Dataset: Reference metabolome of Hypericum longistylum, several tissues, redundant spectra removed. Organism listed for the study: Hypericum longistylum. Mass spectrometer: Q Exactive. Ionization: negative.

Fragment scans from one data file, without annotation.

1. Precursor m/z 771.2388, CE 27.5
mz,intensity
111.082,33
151.004,6
173.082,100
174.085,5
175.040,10
199.040,16
217.050,5
243.030,55
244.033,4
261.040,81
262.044,7
335.135,19
375.072,6
435.093,59
436.096,8

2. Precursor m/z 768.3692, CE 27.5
mz,intensity
61.988,100

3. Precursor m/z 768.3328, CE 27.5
mz,intensity
61.988,100

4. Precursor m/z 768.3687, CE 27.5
mz,intensity
61.988,100

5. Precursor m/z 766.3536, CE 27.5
mz,intensity
61.988,100

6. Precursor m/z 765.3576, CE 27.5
mz,intensity
60.993,16
88.988,100
89.024,14

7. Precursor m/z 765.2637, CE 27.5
mz,intensity
107.014,5
151.004,13
165.129,8
178.999,5
183.139,80
184.142,5
227.129,7
301.035,18
463.218,100
464.221,13

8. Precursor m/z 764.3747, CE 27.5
mz,intensity
61.988,100

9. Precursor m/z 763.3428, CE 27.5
mz,intensity
60.993,15
88.988,100

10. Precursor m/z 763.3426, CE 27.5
mz,intensity
107.087,4
109.066,5
151.077,100
152.080,5
177.056,8
195.067,5
357.119,92
358.123,9

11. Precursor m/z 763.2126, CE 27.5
mz,intensity
165.092,42
191.072,5
258.017,24
259.024,26
271.025,12
272.032,8
273.040,6
301.035,53
302.039,5
313.036,5
331.046,37
371.135,38
391.067,100
392.070,11

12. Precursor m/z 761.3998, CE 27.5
mz,intensity
59.014,6
83.050,4
195.139,7
205.123,6
209.118,100
210.122,7
223.134,68
224.137,5
227.129,16
253.093,9
445.208,5
459.224,10
651.341,6

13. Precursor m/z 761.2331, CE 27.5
mz,intensity
65.003,6
107.014,11
121.030,9
151.004,36
178.999,16
301.035,100
302.039,9

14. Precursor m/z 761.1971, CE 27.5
mz,intensity
119.050,48
163.040,100
164.044,6
173.046,4
191.056,23
261.040,5
337.093,43
338.096,5

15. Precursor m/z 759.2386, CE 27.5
mz,intensity
85.030,5
191.056,100
192.060,4
353.088,16

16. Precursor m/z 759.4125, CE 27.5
mz,intensity
78.959,5
209.118,100
210.121,5
227.129,20
253.093,9
277.217,50
278.221,5
445.206,5
759.411,30

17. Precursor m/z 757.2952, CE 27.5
mz,intensity
85.030,6
191.056,100
192.060,4
353.088,23

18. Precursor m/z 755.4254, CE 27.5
mz,intensity
83.050,4
111.082,6
197.118,31
209.118,100
210.122,7
211.134,4
227.129,13
253.093,14
291.196,10
309.207,36
310.211,4

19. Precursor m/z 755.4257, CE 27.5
mz,intensity
83.050,5
111.082,6
197.118,32
209.118,100
210.122,7
211.134,5
227.129,13
253.093,16
291.196,12
309.207,45
310.210,5

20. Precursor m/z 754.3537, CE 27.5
mz,intensity
61.988,100

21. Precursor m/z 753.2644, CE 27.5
mz,intensity
195.066,7
217.051,11
218.058,19
247.097,45
275.092,86
276.096,8
395.135,100
396.138,11

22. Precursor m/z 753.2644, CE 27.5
mz,intensity
121.102,5
123.082,7
165.092,100
166.096,6
191.071,11
209.082,5
233.082,12
261.077,19
371.135,92
372.138,11
381.119,25

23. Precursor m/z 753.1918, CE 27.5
mz,intensity
108.022,18
119.050,40
123.045,9
152.012,39
163.040,77
164.044,4
167.035,100
168.039,5
191.056,17
337.093,29

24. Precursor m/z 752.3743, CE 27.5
mz,intensity
61.988,100

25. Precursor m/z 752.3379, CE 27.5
mz,intensity
61.988,100

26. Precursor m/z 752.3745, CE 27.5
mz,intensity
61.988,100

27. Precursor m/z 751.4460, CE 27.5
mz,intensity
125.061,5
165.056,6
205.123,5
235.098,5
249.113,32
375.218,100
376.221,13

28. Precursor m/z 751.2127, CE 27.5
mz,intensity
107.087,4
109.066,5
151.077,100
152.080,5
177.056,8
357.119,85
358.123,9

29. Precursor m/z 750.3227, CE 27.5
mz,intensity
61.988,100

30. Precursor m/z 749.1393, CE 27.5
mz,intensity
199.040,7
271.025,44
299.020,100
300.024,11
447.094,4
